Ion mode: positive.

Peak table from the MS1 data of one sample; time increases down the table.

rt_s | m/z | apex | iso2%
719 | 459.346 | 3.2e1 | -
719 | 556.452 | 1.0e1 | -
720 | 155.000 | 2.2e1 | -
720 | 140.958 | 9.3e0 | -
720 | 393.333 | 2.6e1 | -
720 | 367.324 | 1.7e1 | -
721 | 498.403 | 5.6e1 | -
721 | 459.335 | 2.9e1 | -
721 | 322.305 | 2.2e1 | -
721 | 397.342 | 1.9e1 | -
722 | 112.524 | 1.9e1 | -
722 | 128.960 | 1.5e1 | -
722 | 145.963 | 1.4e1 | -
722 | 433.250 | 5.3e1 | -
722 | 292.270 | 1.3e1 | -
723 | 313.251 | 4.4e1 | -
723 | 139.996 | 4.2e1 | -
723 | 416.319 | 1.5e1 | -
723 | 100.015 | 1.1e1 | -
723 | 371.291 | 4.5e1 | -
723 | 394.350 | 2.1e1 | -
723 | 367.337 | 1.7e1 | -
725 | 130.973 | 1.4e1 | -
725 | 223.995 | 1.4e1 | -
725 | 278.192 | 1.1e1 | -
726 | 394.360 | 3.4e1 | -
726 | 277.197 | 3.8e1 | -
726 | 425.383 | 1.8e1 | -
726 | 297.149 | 1.2e1 | -
726 | 101.078 | 1.1e1 | -
727 | 576.417 | 1.7e1 | -
727 | 128.954 | 1.4e1 | -
727 | 511.398 | 1.2e1 | -
727 | 101.510 | 9.1e0 | -
727 | 371.289 | 5.2e1 | -
727 | 595.277 | 1.2e1 | -
728 | 416.315 | 1.1e1 | -
728 | 113.969 | 4.2e1 | -
728 | 100.512 | 4.1e1 | -
728 | 441.369 | 2.8e1 | -
728 | 113.017 | 1.9e1 | -
728 | 542.448 | 1.7e1 | -
729 | 438.391 | 1.7e1 | -
730 | 115.970 | 2.5e1 | -
731 | 455.311 | 5.4e1 | -
731 | 371.296 | 3.7e1 | -
731 | 184.995 | 3.8e1 | -
731 | 397.349 | 1.6e1 | -
731 | 201.013 | 1.2e1 | -
732 | 598.301 | 1.4e1 | -
732 | 415.229 | 2.7e1 | -
733 | 241.891 | 1.5e1 | -
734 | 433.244 | 4.3e1 | -
734 | 327.264 | 2.6e1 | -
734 | 165.998 | 1.5e1 | -
735 | 100.514 | 3.9e1 | -
735 | 158.967 | 3.2e1 | -
735 | 438.390 | 1.0e1 | -
736 | 337.281 | 1.8e1 | -
736 | 115.967 | 1.8e1 | -
736 | 145.959 | 1.3e1 | -
736 | 113.020 | 2.0e1 | -
738 | 184.992 | 3.9e1 | -
738 | 433.250 | 3.5e1 | -
739 | 143.966 | 3.4e1 | -
739 | 140.962 | 1.4e1 | -
740 | 141.001 | 2.7e1 | -
740 | 115.970 | 2.4e1 | -
740 | 130.971 | 1.2e1 | -
741 | 138.987 | 1.1e1 | -
742 | 335.267 | 4.8e1 | -
742 | 112.518 | 1.6e1 | -
742 | 101.077 | 1.0e1 | -
742 | 102.134 | 9.7e0 | -
742 | 480.317 | 5.4e1 | -
742 | 556.441 | 1.8e1 | -
742 | 158.001 | 9.1e0 | -
743 | 223.995 | 2.0e1 | -
744 | 154.973 | 1.8e1 | -
744 | 137.969 | 1.2e1 | -
744 | 561.423 | 1.1e1 | -
746 | 184.992 | 4.4e1 | -
746 | 335.274 | 3.7e1 | -
746 | 140.999 | 2.9e1 | -
746 | 100.017 | 1.5e1 | -
746 | 143.000 | 1.1e1 | -
747 | 139.996 | 5.0e1 | -
747 | 355.286 | 1.1e1 | -
747 | 101.510 | 9.1e0 | -
747 | 165.992 | 1.3e1 | -
747 | 263.240 | 9.1e0 | -
748 | 524.369 | 3.3e1 | -
748 | 158.966 | 2.6e1 | -
748 | 243.895 | 1.7e1 | -
749 | 125.967 | 1.1e1 | -
750 | 241.895 | 2.1e1 | -
750 | 468.397 | 2.1e1 | -
750 | 102.096 | 1.1e1 | -
750 | 138.982 | 1.0e1 | -
750 | 143.963 | 3.3e1 | -
751 | 512.434 | 4.2e1 | -
751 | 142.997 | 1.3e1 | -
751 | 205.093 | 1.0e1 | -
751 | 140.999 | 2.7e1 | -
752 | 113.969 | 3.7e1 | -
752 | 495.401 | 1.2e1 | -
752 | 412.217 | 9.1e0 | -
752 | 113.020 | 2.6e1 | -
752 | 149.026 | 2.5e1 | -
753 | 433.245 | 1.7e1 | -
753 | 201.014 | 1.5e1 | -
753 | 100.016 | 1.5e1 | -
753 | 556.453 | 2.6e1 | -
754 | 139.992 | 5.4e1 | -
754 | 451.368 | 2.3e1 | -
754 | 430.332 | 1.7e1 | -
754 | 149.031 | 3.1e1 | -
754 | 482.423 | 1.8e1 | -
755 | 154.964 | 1.5e1 | -
755 | 557.458 | 9.1e0 | -
755 | 158.973 | 2.6e1 | -
755 | 495.395 | 1.3e1 | -
756 | 130.970 | 9.1e0 | -
756 | 139.996 | 4.6e1 | -
757 | 128.959 | 1.7e1 | -
757 | 561.412 | 1.1e1 | -
757 | 182.969 | 2.5e1 | -
757 | 101.076 | 1.4e1 | -
758 | 141.004 | 2.2e1 | -
758 | 112.979 | 8.9e0 | -
759 | 335.271 | 3.1e1 | -
759 | 115.969 | 2.9e1 | -
759 | 424.379 | 2.8e1 | -
759 | 513.430 | 1.5e1 | -
759 | 523.364 | 5.7e1 | -
759 | 243.890 | 2.1e1 | -
759 | 101.512 | 1.4e1 | -
760 | 117.967 | 1.4e1 | -
761 | 438.399 | 1.4e1 | -
761 | 142.998 | 1.3e1 | -
761 | 452.395 | 1.7e1 | -
762 | 154.971 | 1.4e1 | -
762 | 128.949 | 1.1e1 | -
762 | 469.411 | 1.6e1 | -
762 | 153.976 | 9.1e0 | -
763 | 338.289 | 4.6e1 | -
763 | 471.260 | 2.3e1 | -
763 | 363.326 | 2.1e1 | -
763 | 154.997 | 1.5e1 | -
764 | 184.991 | 3.8e1 | -
764 | 531.278 | 3.3e1 | -
764 | 112.519 | 2.2e1 | -
764 | 517.389 | 2.2e1 | -
764 | 144.988 | 1.4e1 | -
764 | 184.993 | 4.7e1 | -
764 | 451.374 | 2.6e1 | -
765 | 141.005 | 2.7e1 | -
765 | 241.897 | 1.9e1 | -
765 | 102.093 | 1.1e1 | -
765 | 565.218 | 2.3e1 | -
766 | 491.290 | 3.5e1 | -
766 | 407.351 | 3.2e1 | -
766 | 430.347 | 2.2e1 | -
766 | 137.974 | 1.4e1 | -
766 | 394.358 | 1.3e1 | -
766 | 512.427 | 3.2e1 | -
766 | 140.960 | 1.1e1 | -
767 | 158.968 | 2.6e1 | -
767 | 223.999 | 1.6e1 | -
767 | 101.013 | 9.1e0 | -
767 | 489.278 | 2.6e1 | -
767 | 471.251 | 1.3e1 | -
767 | 156.994 | 1.0e1 | -
767 | 433.242 | 1.0e1 | -
768 | 468.397 | 3.2e1 | -
768 | 223.992 | 2.2e1 | -
768 | 513.438 | 1.4e1 | -
768 | 517.379 | 1.4e1 | -
769 | 101.510 | 1.1e1 | -
770 | 424.369 | 2.4e1 | -
770 | 243.895 | 2.2e1 | -
770 | 112.524 | 2.1e1 | -
770 | 145.962 | 1.6e1 | -
770 | 363.323 | 3.5e1 | -
770 | 158.970 | 2.7e1 | -
770 | 117.966 | 9.1e0 | -
771 | 138.978 | 1.5e1 | -
771 | 556.463 | 9.1e0 | -
772 | 385.307 | 4.6e1 | -
772 | 407.351 | 2.3e1 | -
772 | 223.997 | 1.7e1 | -
772 | 386.303 | 1.2e1 | -
772 | 563.210 | 1.4e1 | -
773 | 394.373 | 1.7e1 | -
773 | 101.514 | 1.4e1 | -
773 | 102.098 | 1.1e1 | -
773 | 140.998 | 2.9e1 | -
774 | 546.337 | 1.8e1 | -
774 | 531.274 | 1.2e1 | -
775 | 509.305 | 4.4e1 | -
775 | 141.991 | 2.7e1 | -
775 | 113.968 | 2.6e1 | -
775 | 812.459 | 2.1e1 | -
775 | 112.520 | 3.1e1 | -
776 | 711.484 | 2.1e1 | -
776 | 101.509 | 1.0e1 | -
776 | 812.472 | 2.0e1 | -
776 | 165.998 | 1.9e1 | -
776 | 874.516 | 1.0e1 | -
777 | 143.966 | 4.2e1 | -
777 | 766.553 | 9.1e0 | -
777 | 128.956 | 1.4e1 | -
777 | 156.996 | 9.1e0 | -
778 | 182.975 | 3.5e1 | -
778 | 531.291 | 1.9e1 | -
778 | 141.967 | 4.6e1 | -
778 | 510.349 | 2.2e1 | -
778 | 319.299 | 1.2e1 | -
779 | 363.318 | 2.7e1 | -
779 | 243.891 | 2.7e1 | -
779 | 588.379 | 1.4e1 | -
779 | 471.267 | 1.3e1 | -
779 | 102.092 | 9.1e0 | -
779 | 113.020 | 2.7e1 | -
779 | 565.210 | 1.9e1 | -
780 | 140.998 | 2.4e1 | -
780 | 364.348 | 2.4e1 | -
780 | 341.272 | 1.7e1 | -
780 | 742.486 | 1.0e1 | -
781 | 722.500 | 1.0e1 | -
781 | 142.994 | 1.4e1 | -
781 | 125.971 | 1.2e1 | -
782 | 711.467 | 3.2e1 | -
782 | 111.523 | 3.1e1 | -
782 | 491.286 | 2.7e1 | -
782 | 465.729 | 1.5e1 | -
782 | 622.367 | 9.1e0 | -
783 | 138.987 | 1.3e1 | -
783 | 590.428 | 1.3e1 | -
784 | 385.296 | 2.8e1 | -
784 | 144.989 | 1.5e1 | -
784 | 149.032 | 9.1e0 | -
784 | 110.024 | 2.4e1 | -
785 | 186.987 | 2.6e1 | -
785 | 436.260 | 1.7e1 | -
785 | 532.408 | 1.3e1 | -
785 | 182.975 | 3.4e1 | -
785 | 575.429 | 1.8e1 | -
785 | 137.972 | 9.1e0 | -
786 | 457.240 | 2.9e1 | -
786 | 138.979 | 1.1e1 | -
786 | 491.179 | 4.2e1 | -
786 | 531.415 | 3.9e1 | -
786 | 570.469 | 2.1e1 | -
787 | 145.964 | 2.2e1 | -
787 | 424.370 | 1.2e1 | -
787 | 711.474 | 1.6e1 | -
787 | 149.030 | 1.5e1 | -
787 | 494.183 | 1.0e1 | -
788 | 263.248 | 3.5e1 | -
788 | 101.075 | 1.7e1 | -
788 | 100.016 | 1.6e1 | -
788 | 158.962 | 1.5e1 | -
788 | 341.277 | 1.2e1 | -
788 | 223.994 | 1.8e1 | -
788 | 102.129 | 1.1e1 | -
789 | 143.966 | 4.5e1 | -
789 | 531.403 | 3.0e1 | -
789 | 113.969 | 2.2e1 | -
790 | 241.893 | 2.3e1 | -
790 | 178.997 | 8.7e0 | -
790 | 140.999 | 3.6e1 | -
790 | 408.374 | 1.3e1 | -
791 | 489.184 | 1.4e1 | -
791 | 186.979 | 2.5e1 | -
791 | 506.257 | 1.0e1 | -
792 | 117.967 | 1.1e1 | -
792 | 101.509 | 1.0e1 | -
792 | 142.997 | 1.1e1 | -
793 | 338.286 | 5.3e1 | -
793 | 488.163 | 1.1e1 | -
793 | 179.002 | 1.0e1 | -
794 | 141.971 | 5.5e1 | -
794 | 110.023 | 2.2e1 | -
794 | 165.991 | 2.0e1 | -
794 | 158.968 | 1.6e1 | -
794 | 125.976 | 1.3e1 | -
794 | 112.522 | 3.1e1 | -
795 | 917.522 | 4.8e1 | -
795 | 271.108 | 2.1e1 | -
795 | 570.464 | 1.9e1 | -
795 | 300.985 | 1.6e1 | -
795 | 264.250 | 9.1e0 | -
795 | 182.974 | 4.3e1 | -
796 | 526.443 | 3.2e1 | -
796 | 511.233 | 2.3e1 | -
796 | 101.073 | 1.6e1 | -
796 | 100.011 | 1.2e1 | -
796 | 1022.505 | 1.2e1 | -
796 | 473.278 | 4.9e1 | -
796 | 448.265 | 4.1e1 | -
796 | 291.615 | 2.0e1 | -
796 | 991.558 | 1.2e1 | -
797 | 918.541 | 3.1e1 | -
797 | 686.138 | 1.0e1 | -
798 | 245.888 | 1.3e1 | -
798 | 974.468 | 1.1e1 | -
798 | 578.193 | 2.5e1 | -
799 | 270.106 | 5.8e1 | -
799 | 491.285 | 5.7e1 | -
799 | 965.551 | 5.6e1 | -
799 | 290.621 | 4.2e1 | -
799 | 537.202 | 3.7e1 | -
799 | 158.964 | 1.6e1 | -
799 | 532.372 | 1.4e1 | -
799 | 117.966 | 1.3e1 | -
799 | 269.097 | 1.2e1 | -
799 | 536.202 | 2.1e1 | -
799 | 155.006 | 1.4e1 | -
799 | 987.511 | 1.3e1 | -
799 | 614.510 | 1.0e1 | -
800 | 338.290 | 4.6e1 | -
800 | 509.297 | 3.3e1 | -
800 | 482.414 | 2.6e1 | -
800 | 138.978 | 1.2e1 | -
801 | 302.984 | 5.1e1 | -
801 | 536.190 | 2.9e1 | -
801 | 140.998 | 2.8e1 | -
801 | 145.962 | 2.0e1 | -
801 | 1023.461 | 1.3e1 | -
801 | 541.200 | 4.9e1 | -
801 | 540.200 | 3.6e1 | -
802 | 491.279 | 5.3e1 | -
802 | 526.449 | 2.1e1 | -
802 | 270.599 | 1.7e1 | -
802 | 493.281 | 9.1e0 | -
802 | 223.992 | 1.9e1 | -
802 | 580.219 | 1.4e1 | -
802 | 493.174 | 1.1e1 | -
803 | 687.140 | 1.0e1 | -
803 | 641.113 | 1.0e1 | -
803 | 435.259 | 3.3e1 | -
804 | 302.989 | 5.1e1 | -
804 | 290.619 | 4.6e1 | -
804 | 125.971 | 9.7e0 | -
804 | 241.891 | 2.0e1 | -
804 | 543.195 | 1.3e1 | -
804 | 245.887 | 1.2e1 | -
805 | 965.537 | 5.7e1 | -
805 | 141.003 | 2.4e1 | -
805 | 579.210 | 1.6e1 | -
805 | 474.280 | 1.5e1 | -
805 | 138.984 | 1.1e1 | -
806 | 466.273 | 5.5e1 | -
806 | 536.202 | 2.3e1 | -
806 | 100.011 | 1.2e1 | -
806 | 143.968 | 3.3e1 | -
806 | 443.345 | 2.6e1 | -
807 | 448.271 | 4.5e1 | -
807 | 141.966 | 4.2e1 | -
807 | 115.969 | 3.0e1 | -
807 | 184.989 | 4.4e1 | -
808 | 484.282 | 2.2e1 | -
808 | 304.990 | 1.8e1 | -
808 | 436.265 | 8.9e0 | -
809 | 541.193 | 4.1e1 | -
809 | 578.196 | 2.6e1 | -
809 | 491.174 | 2.2e1 | -
809 | 457.245 | 2.1e1 | -
809 | 113.018 | 2.9e1 | -
809 | 243.892 | 2.6e1 | -
809 | 142.989 | 1.7e1 | -
810 | 113.021 | 2.8e1 | -
810 | 291.115 | 9.1e0 | -
810 | 270.107 | 5.6e1 | -
810 | 302.988 | 4.3e1 | -
811 | 110.023 | 2.3e1 | -
812 | 290.622 | 3.1e1 | -
812 | 100.015 | 2.0e1 | -
812 | 158.966 | 1.6e1 | -
812 | 290.617 | 3.5e1 | -
812 | 509.291 | 2.3e1 | -
812 | 418.251 | 2.0e1 | -
813 | 141.988 | 3.4e1 | -
813 | 101.073 | 1.8e1 | -
813 | 101.515 | 1.1e1 | -
813 | 975.454 | 1.0e1 | -
813 | 137.967 | 1.0e1 | -
814 | 491.284 | 4.7e1 | -
814 | 302.985 | 4.7e1 | -
814 | 536.195 | 2.7e1 | -
814 | 141.960 | 2.3e1 | -
814 | 115.972 | 1.9e1 | -
814 | 467.292 | 1.3e1 | -
814 | 245.892 | 1.2e1 | -
814 | 102.096 | 9.7e0 | -
814 | 271.101 | 2.6e1 | -
814 | 917.536 | 1.8e1 | -
814 | 421.355 | 1.1e1 | -
815 | 184.989 | 4.9e1 | -
